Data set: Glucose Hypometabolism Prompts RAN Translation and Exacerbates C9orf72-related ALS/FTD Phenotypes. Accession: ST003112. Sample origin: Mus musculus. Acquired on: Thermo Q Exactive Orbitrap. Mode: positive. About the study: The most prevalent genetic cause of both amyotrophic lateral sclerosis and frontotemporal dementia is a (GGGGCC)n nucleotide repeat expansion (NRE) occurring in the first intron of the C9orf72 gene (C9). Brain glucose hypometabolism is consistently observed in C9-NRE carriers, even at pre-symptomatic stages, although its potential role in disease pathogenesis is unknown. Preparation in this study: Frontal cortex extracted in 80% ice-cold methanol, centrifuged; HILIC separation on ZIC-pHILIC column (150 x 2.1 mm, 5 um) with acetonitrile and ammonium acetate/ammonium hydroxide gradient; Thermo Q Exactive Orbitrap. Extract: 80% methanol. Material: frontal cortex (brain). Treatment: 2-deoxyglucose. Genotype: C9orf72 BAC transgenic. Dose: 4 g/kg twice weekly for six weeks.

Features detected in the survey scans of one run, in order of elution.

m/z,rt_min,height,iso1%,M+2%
517.989,1.95,2.4e5,-,-
83.716,1.95,2.4e5,-,-
76.434,1.95,2.3e5,-,-
76.491,1.95,2.1e5,-,-
71.543,1.95,1.9e5,-,-
605.377,1.95,1.9e5,-,-
733.932,1.95,1.5e5,-,-
91.166,1.95,1.4e5,-,-
96.058,1.95,8.1e4,-,-
576.359,1.97,3.4e5,-,-
518.833,1.97,2.7e5,-,-
291.215,1.97,2.5e5,-,-
73.988,1.97,2.2e5,-,-
656.749,1.97,2.0e5,-,-
480.625,1.97,1.8e5,-,-
526.323,1.97,1.8e5,-,-
71.599,1.97,1.4e5,-,-
76.490,1.97,9.3e4,-,-
93.612,1.97,8.0e4,-,-
435.616,1.99,3.9e5,-,-
308.242,1.99,3.8e5,-,-
496.819,1.99,3.2e5,-,-
601.382,1.99,2.4e5,-,-
74.045,1.99,2.3e5,-,-
554.337,1.99,2.2e5,-,-
497.310,1.99,2.1e5,-,-
442.336,1.99,1.9e5,-,-
755.975,1.99,1.7e5,-,-
509.976,1.99,1.6e5,-,-
86.218,1.99,1.3e5,-,-
777.958,1.99,1.0e5,-,-
438.269,1.99,8.4e4,-,-
556.856,2.01,4.0e5,-,-
222.169,2.01,1.5e5,-,-
205.143,2.04,2.2e5,-,-
233.174,2.04,2.1e5,-,-
591.036,2.04,1.8e5,-,-
195.137,2.04,1.6e5,-,-
916.563,2.04,1.4e5,-,-
917.566,2.04,1.3e5,-,-
387.191,2.04,1.2e5,-,-
512.329,2.06,4.7e5,31,-
212.142,2.06,2.7e5,-,-
517.657,2.06,2.4e5,-,-
379.247,2.06,2.4e5,-,-
228.195,2.06,2.3e5,-,-
960.590,2.06,2.0e5,58,-
510.309,2.06,1.1e5,-,-
367.267,2.06,6.6e4,-,-
482.628,2.06,6.1e4,-,-
434.311,2.06,5.6e4,-,-
316.320,2.08,2.7e5,-,-
249.132,2.08,2.4e5,-,-
423.775,2.08,2.0e5,52,-
743.129,2.08,1.6e5,-,-
289.236,2.08,1.4e5,-,-
784.486,2.08,1.1e5,-,-
452.946,2.08,9.3e4,-,-
467.801,2.10,4.7e5,-,-
401.260,2.10,3.8e5,34,-
740.460,2.10,1.7e5,-,-
331.208,2.10,1.3e5,-,-
485.311,2.10,1.3e5,-,-
524.985,2.10,1.2e5,-,-
623.868,2.10,1.1e5,-,-
220.177,2.10,1.1e5,-,-
465.969,2.10,1.1e5,-,-
217.106,2.12,3.6e5,-,-
332.314,2.12,1.8e5,-,-
400.289,2.12,1.1e5,-,-
554.002,2.12,8.8e4,-,-
169.079,2.12,8.7e4,-,-
224.185,2.12,7.7e4,-,-
288.252,2.12,5.3e4,-,-
423.273,2.14,4.5e5,23,-
234.133,2.14,2.8e5,-,-
652.409,2.14,2.5e5,46,-
696.434,2.14,1.7e5,-,-
172.152,2.14,1.3e5,-,-
953.090,2.14,1.3e5,-,-
579.370,2.14,9.8e4,-,-
78.937,2.14,9.3e4,-,-
214.179,2.14,9.1e4,-,-
608.383,2.16,2.4e5,27,-
332.295,2.16,2.2e5,-,-
546.672,2.16,1.2e5,-,-
828.512,2.16,1.2e5,-,-
634.889,2.16,1.2e5,-,-
288.272,2.16,7.1e4,-,-
347.203,2.18,1.8e5,-,-
207.158,2.18,9.8e4,-,-
208.169,2.18,8.1e4,-,-
342.247,2.20,4.0e5,25,-
564.357,2.20,2.7e5,36,-
138.055,2.20,6.9e4,-,-
194.153,2.20,6.6e4,-,-
653.868,2.20,5.9e4,-,-
520.331,2.23,4.1e5,24,-
304.283,2.23,3.8e5,21,-
216.195,2.23,1.2e5,-,-
191.127,2.23,8.4e4,-,-
208.154,2.23,6.4e4,-,-
146.117,2.25,2.2e5,-,-
130.049,2.25,9.5e4,-,-
299.161,2.25,7.4e4,-,-
191.142,2.25,6.4e4,-,-
180.101,2.27,1.1e5,-,-
226.164,2.27,8.8e4,-,-
240.143,2.27,7.2e4,-,-
179.063,2.27,6.2e4,-,-
168.138,2.27,4.3e4,-,-
209.138,2.29,1.0e5,-,-
302.268,2.29,7.9e4,-,-
268.174,2.29,5.1e4,-,-
129.102,2.29,4.4e4,-,-
223.153,2.29,3.3e4,-,-
210.169,2.31,3.9e5,-,-
215.125,2.31,2.0e5,-,-
164.073,2.31,1.2e5,-,-
154.122,2.31,4.3e4,-,-
188.106,2.31,3.9e4,-,-
246.151,2.33,7.3e4,-,-
181.169,2.33,6.8e4,-,-
180.138,2.33,6.5e4,-,-
274.273,2.33,5.8e4,-,-
117.091,2.33,5.3e4,-,-
755.946,2.33,4.7e4,-,-
198.127,2.33,4.4e4,-,-
182.153,2.35,1.1e5,-,-
203.138,2.35,7.1e4,-,-
195.185,2.35,6.7e4,-,-
83.062,2.35,4.8e4,-,-
114.055,2.35,4.5e4,-,-
524.651,2.35,3.6e4,-,-
267.179,2.38,2.1e5,-,-
284.206,2.38,1.8e5,-,-
166.122,2.38,7.8e4,-,-
187.122,2.38,7.0e4,-,-
212.164,2.38,6.4e4,-,-
124.039,2.38,6.4e4,-,-
289.161,2.40,8.8e4,-,-
327.200,2.40,8.5e4,-,-
84.057,2.40,6.0e4,-,-
171.076,2.40,3.8e4,-,-
299.219,2.40,3.8e4,-,-
178.122,2.40,3.7e4,-,-
219.112,2.42,6.9e4,-,-
212.019,2.42,6.2e4,-,-
514.320,2.42,5.3e4,-,-
182.117,2.42,3.6e4,-,-
283.174,2.44,2.1e5,-,-
370.257,2.44,1.6e5,23,-
156.138,2.44,1.1e5,-,-
198.148,2.44,4.6e4,-,-
470.294,2.44,4.4e4,-,-
321.147,2.44,4.4e4,-,-
488.306,2.44,3.2e4,-,-
246.242,2.46,5.0e4,-,-
200.237,2.46,3.9e4,-,-
179.127,2.46,2.8e4,-,-
298.215,2.48,1.6e5,-,-
320.293,2.48,7.3e4,-,-
162.091,2.48,4.1e4,-,-
258.278,2.48,3.9e4,-,-
199.107,2.48,3.8e4,-,-
182.031,2.48,3.1e4,-,-
189.123,2.48,2.5e4,-,-
344.278,2.51,9.9e4,-,-
196.096,2.51,6.9e4,-,-
139.122,2.51,5.4e4,-,-
645.881,2.51,4.9e4,-,-
209.200,2.51,3.4e4,-,-
211.180,2.51,3.4e4,-,-
294.205,2.51,3.1e4,-,-
168.945,2.51,2.9e4,-,-
162.076,2.51,2.6e4,-,-
152.106,2.53,9.2e4,-,-
261.130,2.53,6.8e4,-,-
711.920,2.53,3.4e4,-,-
94.065,2.53,3.3e4,-,-
224.185,2.53,2.9e4,-,-
167.117,2.53,2.6e4,-,-
108.080,2.55,1.1e5,-,-
238.164,2.55,3.9e4,-,-
164.107,2.55,3.6e4,-,-
153.138,2.55,3.2e4,-,-
272.130,2.55,3.0e4,-,-
426.268,2.55,2.9e4,-,-
192.159,2.57,3.0e5,10,-
228.231,2.57,8.4e4,-,-
272.221,2.57,4.2e4,-,-
408.160,2.57,4.0e4,-,-
186.112,2.57,3.9e4,-,-
153.102,2.57,3.4e4,-,-
268.103,2.57,2.6e4,-,-
191.163,2.59,2.7e4,-,-
75.100,2.62,2.4e4,-,-
331.203,2.64,2.3e5,22,-
100.075,2.64,2.0e5,-,-
141.065,2.64,6.5e4,-,-
